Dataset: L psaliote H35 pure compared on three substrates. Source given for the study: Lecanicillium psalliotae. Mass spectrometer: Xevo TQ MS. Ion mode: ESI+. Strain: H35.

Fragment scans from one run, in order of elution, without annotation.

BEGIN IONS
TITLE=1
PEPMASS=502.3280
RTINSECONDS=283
502.326 100
309.094 18
391.399 12
419.148 7
369.306 7
461.238 6
483.048 6
310.104 6
461.198 5
319.181 5
394.940 5
401.053 5
443.252 4
400.057 4
340.752 4
378.796 4
326.815 4
431.184 4
381.110 3
401.953 3
398.065 3
149.030 3
403.126 3
237.057 3
331.821 3
377.841 3
379.161 3
86.092 3
END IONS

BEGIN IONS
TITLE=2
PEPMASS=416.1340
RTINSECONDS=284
265.070 100
309.101 93
193.048 80
335.174 52
320.261 25
290.845 24
334.157 19
149.026 18
194.047 16
335.155 15
400.994 14
334.844 14
260.837 14
401.179 12
266.067 12
261.845 12
163.038 11
305.827 11
85.025 10
281.107 9
333.009 9
282.102 9
284.149 9
325.151 9
368.172 9
337.900 9
305.845 8
334.828 8
END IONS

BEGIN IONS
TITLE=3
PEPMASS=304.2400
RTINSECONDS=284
122.082 100
188.904 61
224.892 57
224.880 34
128.874 33
256.266 33
259.077 32
269.193 29
156.891 28
206.946 27
217.861 26
184.886 23
204.955 21
74.056 21
88.083 20
173.867 20
265.006 19
182.903 18
182.893 18
171.120 16
223.862 13
240.099 13
172.866 13
223.874 13
182.994 12
265.103 12
221.900 12
286.277 12
END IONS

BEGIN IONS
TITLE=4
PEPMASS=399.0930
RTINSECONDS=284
321.056 100
309.097 63
382.353 62
193.051 56
317.838 55
319.191 54
310.096 53
360.902 52
123.113 46
306.692 44
282.790 37
288.849 36
272.823 36
320.892 35
292.885 33
251.852 33
137.136 32
289.800 32
276.878 31
307.799 31
261.794 29
315.081 29
250.852 27
315.022 27
343.930 27
274.803 26
287.163 25
358.260 25
END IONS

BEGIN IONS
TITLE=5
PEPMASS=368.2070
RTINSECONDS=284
117.068 100
327.076 78
244.788 53
330.124 41
175.057 35
265.077 29
212.900 28
339.094 24
355.072 24
316.871 23
285.155 21
309.881 20
242.790 19
327.147 19
193.050 17
281.107 17
96.943 17
238.876 16
265.838 16
287.860 16
210.043 15
156.922 15
244.806 14
176.079 13
239.939 13
245.854 13
285.004 12
268.881 12
END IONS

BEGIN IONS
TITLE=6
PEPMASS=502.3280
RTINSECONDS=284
502.326 100
379.168 8
366.922 5
193.051 5
309.097 5
445.865 4
252.914 4
415.179 4
299.008 4
424.136 4
342.827 4
331.847 3
416.885 3
438.208 3
350.239 3
461.192 3
465.132 3
414.913 3
228.127 3
443.244 3
387.807 3
413.972 3
386.774 3
384.893 3
420.830 3
196.986 2
231.067 2
260.970 2
END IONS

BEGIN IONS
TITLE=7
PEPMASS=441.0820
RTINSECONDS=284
399.359 100
400.363 42
367.000 17
265.073 13
367.084 12
298.973 12
313.307 12
258.797 11
319.783 11
424.123 11
288.790 10
383.147 10
311.798 10
371.272 9
360.043 9
232.803 8
363.882 8
409.816 8
384.991 8
97.069 7
177.057 7
381.103 7
123.118 7
213.864 7
423.131 7
159.114 7
289.792 7
381.237 7
END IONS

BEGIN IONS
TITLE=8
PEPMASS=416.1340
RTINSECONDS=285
309.096 100
265.071 63
334.841 60
193.048 53
317.826 28
271.877 20
280.007 17
393.912 15
297.237 14
193.037 14
311.114 14
334.021 13
335.031 13
400.085 12
334.819 12
146.945 11
335.160 11
300.282 11
337.834 10
336.916 10
399.328 9
375.168 9
346.937 8
400.703 8
401.986 8
149.023 8
194.054 8
228.885 8
END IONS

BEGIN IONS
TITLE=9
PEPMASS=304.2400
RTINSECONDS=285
122.081 100
172.862 56
223.866 49
156.888 34
184.883 29
256.262 29
188.870 29
188.904 27
266.960 23
88.075 18
105.028 17
182.840 17
217.858 16
267.070 15
245.921 14
259.071 14
180.863 14
173.868 11
171.051 10
265.022 10
180.996 10
223.903 9
216.899 9
246.976 9
186.904 9
286.089 9
182.902 8
128.869 8
END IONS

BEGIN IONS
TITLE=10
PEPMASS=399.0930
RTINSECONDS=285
381.349 100
319.914 91
339.796 90
317.783 69
340.240 55
267.898 48
318.790 48
124.118 42
319.198 42
109.069 41
300.896 41
257.228 40
357.982 40
360.040 38
260.836 37
301.262 36
323.896 35
193.049 34
315.946 34
381.373 34
273.271 33
299.829 33
284.930 32
299.016 31
303.239 31
219.172 31
353.012 30
361.078 30
END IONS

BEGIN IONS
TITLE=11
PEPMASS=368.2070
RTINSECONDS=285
244.792 100
327.075 95
205.117 74
127.994 45
277.903 44
253.846 42
231.008 37
210.945 34
329.073 31
329.868 29
329.803 26
226.854 25
295.932 24
338.212 22
322.021 22
266.890 21
162.858 20
330.841 20
163.015 19
349.197 19
287.064 18
283.109 17
327.877 17
279.908 16
223.829 16
275.168 16
286.974 15
260.838 15
END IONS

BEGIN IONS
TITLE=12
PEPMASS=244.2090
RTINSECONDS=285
188.901 100
206.917 67
164.900 41
144.917 37
85.103 27
231.095 25
78.019 24
144.908 22
173.955 22
173.082 21
230.071 21
206.004 18
186.911 17
119.085 16
158.954 16
192.084 16
202.108 15
161.913 14
131.905 14
195.039 14
121.099 13
224.919 13
228.093 13
162.973 13
203.088 13
139.963 12
167.950 12
117.023 12
END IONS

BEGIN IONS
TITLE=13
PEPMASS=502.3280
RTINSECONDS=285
502.328 100
461.007 14
366.196 10
340.958 6
347.938 5
445.965 5
460.297 5
328.306 4
480.311 4
345.027 4
402.828 4
421.794 4
288.029 3
422.145 3
415.193 3
487.005 3
476.949 3
434.882 3
461.183 3
340.308 3
444.064 3
214.018 3
461.340 3
383.383 3
421.239 3
320.153 2
199.061 2
453.336 2
END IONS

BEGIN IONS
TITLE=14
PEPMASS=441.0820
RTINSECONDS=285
399.364 100
229.862 36
400.362 35
318.783 29
372.241 21
353.848 20
84.961 18
403.937 18
159.115 13
320.321 13
383.368 13
424.139 12
97.065 12
328.848 12
343.845 12
299.987 11
423.014 11
346.864 10
178.948 10
269.333 10
354.850 10
304.226 10
317.785 10
329.975 10
357.233 10
360.175 10
363.121 10
399.025 10
END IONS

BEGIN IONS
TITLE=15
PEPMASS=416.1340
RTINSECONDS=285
193.051 100
327.992 94
265.068 92
335.817 85
335.171 78
335.154 76
243.836 73
309.087 69
329.847 59
410.219 55
334.881 51
261.836 50
334.832 46
256.960 45
374.102 40
288.241 40
335.027 39
265.248 38
338.929 35
133.968 35
113.010 34
303.371 34
278.933 33
337.181 32
338.175 31
117.972 30
335.196 30
250.013 30
END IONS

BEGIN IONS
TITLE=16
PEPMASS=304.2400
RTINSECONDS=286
122.080 100
172.862 77
184.885 74
217.853 34
222.961 21
256.261 19
224.884 18
182.899 18
74.059 17
223.873 17
178.868 16
128.875 16
188.908 15
229.956 15
173.867 14
223.016 14
213.053 14
263.171 13
217.865 13
153.051 12
235.870 12
124.080 12
222.945 12
267.142 12
223.860 11
206.914 11
202.898 11
198.095 10
END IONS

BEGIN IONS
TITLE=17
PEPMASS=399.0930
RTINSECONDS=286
381.346 100
290.195 71
264.308 68
319.192 62
84.960 44
317.104 43
215.171 40
358.980 37
289.846 34
238.060 34
289.790 34
381.362 31
97.066 27
318.786 27
382.358 24
245.195 23
211.790 23
172.862 22
177.159 22
246.967 22
283.238 22
358.259 21
299.103 21
219.173 20
327.082 19
275.325 19
317.777 19
109.101 18
END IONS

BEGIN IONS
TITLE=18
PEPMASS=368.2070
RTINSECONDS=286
244.792 100
328.081 33
327.076 33
310.933 30
327.959 29
312.922 26
282.923 25
286.890 23
149.027 23
326.964 22
212.866 22
226.876 22
289.839 20
299.364 20
337.169 16
263.805 15
216.960 15
239.014 15
281.201 15
209.829 14
356.077 14
197.919 14
270.222 14
286.904 14
286.844 13
334.095 13
303.187 13
329.219 13
END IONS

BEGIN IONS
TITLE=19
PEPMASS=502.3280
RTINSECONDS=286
502.329 100
383.887 10
316.893 6
373.007 5
268.963 5
184.139 4
127.006 4
405.969 4
380.172 3
461.172 3
405.719 3
341.853 3
405.001 3
421.153 3
430.652 3
422.788 3
410.044 3
333.834 3
357.230 3
211.050 3
361.839 3
422.708 3
479.059 3
285.098 3
387.821 2
387.116 2
488.315 2
174.004 2
END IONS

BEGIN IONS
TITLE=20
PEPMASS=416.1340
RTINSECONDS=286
334.838 100
335.166 57
340.929 42
290.852 36
190.046 33
223.046 30
312.858 28
260.833 27
333.779 25
333.839 22
335.001 19
244.996 18
344.117 18
310.831 17
302.885 16
248.882 16
336.163 15
236.047 14
228.121 14
277.836 14
375.864 13
332.943 12
336.994 12
124.069 12
166.059 11
254.847 11
320.686 11
193.044 11
END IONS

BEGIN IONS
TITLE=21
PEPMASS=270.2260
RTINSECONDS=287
190.943 100
228.235 78
88.080 60
143.089 51
165.071 49
140.991 46
188.911 45
89.048 45
172.939 42
171.899 41
168.923 40
203.936 39
137.963 35
249.776 28
160.903 27
230.930 27
229.062 27
END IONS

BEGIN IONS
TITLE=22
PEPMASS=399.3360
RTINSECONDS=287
123.079 100
109.067 94
267.810 93
311.856 70
243.786 66
289.791 59
381.341 56
265.079 54
261.793 49
157.101 48
299.871 46
312.203 43
276.278 38
310.949 38
357.866 38
312.248 37
331.263 36
209.022 34
381.358 34
244.146 33
308.138 33
320.772 33
338.843 33
318.778 32
318.791 31
301.836 31
313.293 31
318.935 30
END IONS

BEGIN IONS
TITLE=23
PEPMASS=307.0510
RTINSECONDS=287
213.053 100
184.885 81
241.886 59
121.028 55
188.903 44
149.022 35
265.068 30
266.989 23
225.064 22
193.045 22
289.103 20
181.973 19
206.921 18
226.879 17
224.884 16
205.910 16
197.060 15
182.959 15
179.881 14
157.898 14
190.993 14
257.045 13
187.050 13
185.883 13
224.928 12
238.990 12
265.059 12
223.095 12
END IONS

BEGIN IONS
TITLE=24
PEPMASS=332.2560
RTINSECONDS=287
217.035 100
252.827 100
168.872 97
249.838 84
172.861 79
264.012 79
249.892 78
231.906 70
253.836 68
251.082 64
270.280 59
235.960 57
200.927 56
293.857 51
251.069 50
204.950 48
296.280 47
272.942 46
241.923 44
251.010 43
220.921 42
235.875 38
114.077 36
208.907 35
165.043 35
208.918 35
292.905 34
141.965 33
END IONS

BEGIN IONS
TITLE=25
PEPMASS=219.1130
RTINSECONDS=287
137.988 100
96.960 89
203.142 69
138.964 29
128.953 26
103.035 21
139.963 20
205.034 18
179.996 18
159.021 17
201.045 16
135.919 15
95.974 15
137.925 14
178.013 13
55.935 13
205.080 12
99.934 12
103.059 11
97.970 10
140.958 10
141.006 8
139.926 8
97.961 7
169.927 7
130.076 7
137.915 7
120.955 7
END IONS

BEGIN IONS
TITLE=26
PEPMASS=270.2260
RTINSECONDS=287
206.909 100
144.946 61
228.237 60
212.878 59
160.912 56
110.098 54
137.965 54
189.918 53
266.895 50
205.061 46
172.930 45
228.224 45
212.055 36
84.960 32
229.230 30
215.082 29
213.941 28
225.873 28
229.063 28
229.936 28
249.915 28
233.111 26
162.975 23
189.946 23
191.916 23
190.946 22
194.975 20
201.051 20
END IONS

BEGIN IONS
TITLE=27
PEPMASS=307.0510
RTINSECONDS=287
121.028 100
223.870 73
265.073 67
149.023 49
193.050 46
184.886 43
213.053 42
188.905 24
206.922 23
184.875 21
241.881 19
205.911 18
226.882 16
93.032 16
115.054 15
197.045 14
220.989 14
250.901 14
268.263 13
275.059 12
269.888 12
182.867 11
227.041 11
227.072 11
164.924 11
189.916 11
268.976 11
163.925 10
END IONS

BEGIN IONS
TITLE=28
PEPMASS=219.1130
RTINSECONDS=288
96.961 100
137.986 70
135.928 25
203.142 25
95.977 23
138.985 14
178.010 13
139.923 11
139.964 10
128.953 9
160.002 8
96.898 8
106.068 7
201.044 7
178.035 6
161.085 5
114.974 5
108.971 5
77.041 4
175.036 4
94.967 4
191.077 4
180.980 4
135.987 3
145.923 3
169.977 3
105.074 3
165.902 3
END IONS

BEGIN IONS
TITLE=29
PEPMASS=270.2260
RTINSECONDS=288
190.943 100
228.230 99
170.916 75
160.912 74
188.905 72
190.920 60
212.879 58
155.851 57
172.088 51
229.065 47
266.887 46
200.096 46
214.011 43
231.064 40
215.114 40
160.902 31
152.903 30
189.030 23
184.861 23
210.887 20
231.931 20
213.883 19
229.081 18
170.868 18
172.935 18
138.929 17
181.056 17
215.999 17
END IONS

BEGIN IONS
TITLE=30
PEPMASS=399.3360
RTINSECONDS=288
381.355 100
193.052 57
360.252 43
261.896 40
382.363 39
329.285 35
161.128 35
319.191 33
289.785 31
360.979 30
358.258 30
339.865 24
329.856 23
317.769 23
234.042 22
124.115 21
226.168 21
245.181 21
270.943 21
317.833 21
97.065 20
314.880 19
320.811 19
340.209 19
277.056 18
311.841 18
255.199 18
272.793 16
END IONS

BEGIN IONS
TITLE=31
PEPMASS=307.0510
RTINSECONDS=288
223.865 100
184.886 98
156.890 67
193.054 66
226.876 64
207.904 54
149.020 52
263.090 48
265.066 42
227.870 41
214.056 39
266.083 39
289.136 33
185.885 32
224.876 30
213.040 29
208.061 27
267.042 26
268.879 26
210.876 23
182.871 23
185.864 23
186.881 23
121.024 22
270.138 22
197.873 21
193.041 20
288.131 19
END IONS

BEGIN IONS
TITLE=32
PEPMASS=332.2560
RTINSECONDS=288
172.861 100
252.820 38
252.950 33
226.969 31
293.826 31
274.887 27
252.892 25
270.279 25
132.998 23
232.958 22
250.950 22
277.073 21
207.834 21
95.084 21
244.270 20
198.175 19
263.967 19
271.058 19
210.915 19
251.062 18
226.021 18
231.873 18
230.830 17
249.018 17
252.927 17
316.154 16
161.007 16
246.963 16
END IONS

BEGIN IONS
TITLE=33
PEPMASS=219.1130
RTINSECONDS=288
96.960 100
137.987 49
160.001 18
135.924 13
203.139 13
128.949 11
104.965 10
95.973 10
98.895 10
178.011 10
140.958 10
139.964 9
176.952 8
137.919 7
139.917 7
139.926 5
138.965 5
178.003 5
179.991 5
163.041 5
201.042 5
94.968 4
136.970 4
98.961 4
138.984 3
162.139 3
98.939 3
121.101 3
END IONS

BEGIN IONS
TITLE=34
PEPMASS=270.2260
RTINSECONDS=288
160.912 100
184.859 73
166.937 63
190.948 62
172.929 53
137.963 53
225.865 46
188.035 45
212.875 41
237.173 40
188.911 38
171.900 34
223.867 30
112.958 27
189.913 27
189.057 24
186.910 24
243.086 23
226.872 23
228.236 23
172.863 22
110.965 21
266.886 21
223.904 20
147.080 19
182.869 19
208.979 18
253.061 18
END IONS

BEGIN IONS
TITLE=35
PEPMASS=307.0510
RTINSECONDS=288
193.049 100
265.066 90
223.872 88
185.934 69
184.887 44
185.885 41
188.903 39
151.001 35
241.884 35
184.876 32
251.937 31
149.039 26
289.181 25
265.136 23
150.021 22
190.900 22
225.863 22
75.066 19
265.960 18
224.884 18
213.058 17
270.055 16
209.044 15
224.047 14
184.077 14
225.085 14
149.022 14
198.885 13
END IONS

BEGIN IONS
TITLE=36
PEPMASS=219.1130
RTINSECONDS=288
96.961 100
137.988 60
96.971 24
95.975 22
141.010 17
135.926 16
178.012 14
54.945 14
125.861 13
139.964 12
201.043 12
81.099 10
139.920 10
203.140 10
97.961 10
55.938 8
159.111 7
128.951 7
159.024 7
136.928 6
119.046 6
179.990 5
179.033 5
94.969 5
177.009 5
158.969 5
138.964 4
147.022 4
END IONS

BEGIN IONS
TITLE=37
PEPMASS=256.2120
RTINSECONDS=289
133.000 100
177.925 75
217.959 30
133.012 29
146.910 29
200.908 28
219.051 28
158.101 28
179.935 26
174.962 18
218.961 18
205.913 16
216.955 16
217.086 16
106.991 15
216.901 15
237.905 13
238.001 13
174.933 13
241.133 13
175.953 12
149.026 11
88.074 11
197.889 11
164.932 10
197.858 10
141.002 9
153.046 9
END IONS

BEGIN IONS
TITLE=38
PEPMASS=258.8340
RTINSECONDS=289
133.002 100
178.925 18
220.967 15
179.921 13
177.925 12
136.923 11
176.932 10
160.910 10
187.049 9
216.907 9
196.934 8
188.902 7
134.008 6
169.042 6
176.962 6
219.053 6
177.936 5
219.933 5
152.950 5
241.110 5
219.099 4
219.963 4
217.087 4
219.110 4
177.029 4
220.059 4
114.967 4
175.948 4
END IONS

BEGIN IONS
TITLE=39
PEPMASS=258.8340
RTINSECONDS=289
133.002 100
177.931 52
178.003 26
178.916 22
217.035 21
160.910 19
188.901 19
200.911 18
180.932 16
93.973 15
218.950 12
216.903 12
244.086 12
244.049 11
224.124 10
182.097 10
242.090 10
242.099 9
201.914 9
169.043 9
175.061 8
241.112 8
171.059 8
196.923 8
239.091 7
180.967 6
196.895 6
157.953 6
END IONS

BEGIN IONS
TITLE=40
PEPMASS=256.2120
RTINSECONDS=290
133.001 100
144.921 12
214.927 12
174.965 12
177.927 11
217.024 10
156.956 10
176.931 8
209.943 8
161.949 8
174.927 7
91.974 7
171.058 7
97.968 7
152.939 7
156.916 6
218.956 5
195.061 5
132.941 5
199.885 5
214.219 5
160.915 5
178.005 5
175.935 5
192.982 5
234.104 4
175.947 4
200.916 4
END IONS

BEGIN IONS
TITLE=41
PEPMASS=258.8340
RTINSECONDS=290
133.003 100
172.909 20
188.906 18
160.911 18
200.908 18
158.951 16
179.922 12
241.063 12
100.020 11
221.037 10
238.903 10
257.270 10
219.950 9
178.922 8
169.045 8
201.942 8
219.060 8
60.004 7
175.994 7
189.862 7
220.085 7
128.924 7
201.907 7
144.911 6
173.066 6
152.938 6
199.024 6
216.900 6
END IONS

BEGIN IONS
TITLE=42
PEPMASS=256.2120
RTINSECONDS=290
133.007 100
177.930 82
132.996 53
188.903 44
173.948 36
188.914 30
176.930 30
159.930 28
104.970 27
152.942 27
240.257 22
130.982 21
155.864 21
178.948 21
216.911 17
215.995 17
198.044 17
219.067 16
211.068 16
122.109 15
190.985 14
158.885 13
210.104 13
194.934 13
195.912 12
166.946 12
217.891 12
174.928 12
END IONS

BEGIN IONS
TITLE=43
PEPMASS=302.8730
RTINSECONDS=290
88.022 100
172.865 35
122.080 21
183.929 18
232.970 13
226.972 12
173.869 12
165.094 11
138.069 11
88.076 11
200.903 11
256.262 10
123.080 10
185.930 10
183.913 8
128.873 8
261.060 8
183.937 7
167.880 7
163.964 7
217.863 7
END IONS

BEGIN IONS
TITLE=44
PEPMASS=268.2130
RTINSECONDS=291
218.941 100
228.236 63
140.895 62
212.130 51
142.932 47
185.921 45
228.226 44
100.077 39
160.915 37
230.901 35
188.898 33
188.909 32
86.059 32
189.896 32
85.102 31
173.967 30
199.158 30
226.257 27
229.938 26
223.881 25
158.071 24
253.096 23
186.128 23
212.891 23
206.911 22
152.952 22
229.099 21
219.069 20
END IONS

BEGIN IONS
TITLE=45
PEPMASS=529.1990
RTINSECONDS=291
483.186 100
285.095 38
484.184 26
303.256 19
311.105 19
375.882 18
453.081 16
286.088 11
457.170 11
249.924 10
371.927 9
425.976 8
356.048 8
384.457 7
387.036 6
411.159 6
447.166 6
336.037 6
442.144 5
361.843 5
399.078 5
353.951 4
392.745 4
404.803 4
469.875 4
133.085 4
259.045 4
364.960 4
END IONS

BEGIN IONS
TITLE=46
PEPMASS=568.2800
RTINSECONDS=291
289.129 100
245.102 67
155.071 57
290.130 33
156.073 22
519.732 18
217.110 15
111.042 11
553.165 10
399.158 8
487.784 7
73.027 7
400.711 7
379.760 7
452.110 6
393.805 6
499.259 6
505.233 6
362.848 6
417.656 6
405.792 6
468.736 6
523.182 5
309.148 5
448.702 5
369.894 5
482.782 5
246.119 4
END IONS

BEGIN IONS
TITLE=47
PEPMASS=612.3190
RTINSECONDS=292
289.141 100
289.125 68
245.106 65
155.068 64
474.483 36
355.807 31
217.112 30
111.041 27
290.131 26
215.057 25
355.072 21
327.150 20
439.222 20
156.075 19
173.082 18
479.089 17
73.030 17
528.101 17
416.911 17
373.282 16
513.392 15
435.750 15
507.105 15
111.049 15
416.151 14
133.092 14
290.841 14
337.178 14
END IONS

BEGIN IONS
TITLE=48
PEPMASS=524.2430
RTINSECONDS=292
245.102 100
289.125 44
155.070 23
73.028 18
290.131 11
255.997 10
444.188 10
507.362 9
383.285 8
458.289 7
483.187 7
397.777 6
268.975 6
317.120 6
461.205 6
368.894 6
380.116 6
455.955 6
452.175 5
435.736 5
463.047 5
362.405 5
367.954 5
179.972 5
471.308 5
289.032 4
370.708 4
482.092 4
END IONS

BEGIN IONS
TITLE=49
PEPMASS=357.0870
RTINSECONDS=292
300.861 100
230.880 54
275.077 46
297.911 41
260.960 35
311.108 33
255.866 33
259.094 28
278.036 27
318.154 27
282.941 26
312.114 26
250.942 25
286.926 24
342.128 24
260.847 24
276.894 22
236.874 20
256.970 20
299.982 20
183.033 19
171.882 17
254.934 17
278.924 16
314.819 16
173.948 16
258.879 16
262.942 16
END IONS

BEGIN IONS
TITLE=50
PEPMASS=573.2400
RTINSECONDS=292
527.205 100
550.651 56
311.114 45
285.093 39
439.737 37
528.203 36
438.717 33
438.037 32
497.850 29
455.795 24
455.013 23
446.994 22
466.764 20
386.227 19
503.150 19
375.010 18
527.079 17
438.986 17
503.790 17
494.133 17
429.857 16
531.216 16
338.765 16
457.991 15
161.098 15
461.248 14
473.695 14
337.055 14
END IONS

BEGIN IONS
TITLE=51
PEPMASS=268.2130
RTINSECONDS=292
228.230 100
251.163 26
140.873 15
168.866 14
229.101 12
187.056 10
188.893 10
151.925 9
85.102 8
251.123 8
229.235 8
188.914 7
188.904 7
134.971 6
166.934 6
180.860 6
189.110 6
97.071 5
79.054 5
127.071 5
230.143 5
233.109 5
182.048 5
142.077 5
167.060 5
169.908 5
183.889 5
204.919 4
END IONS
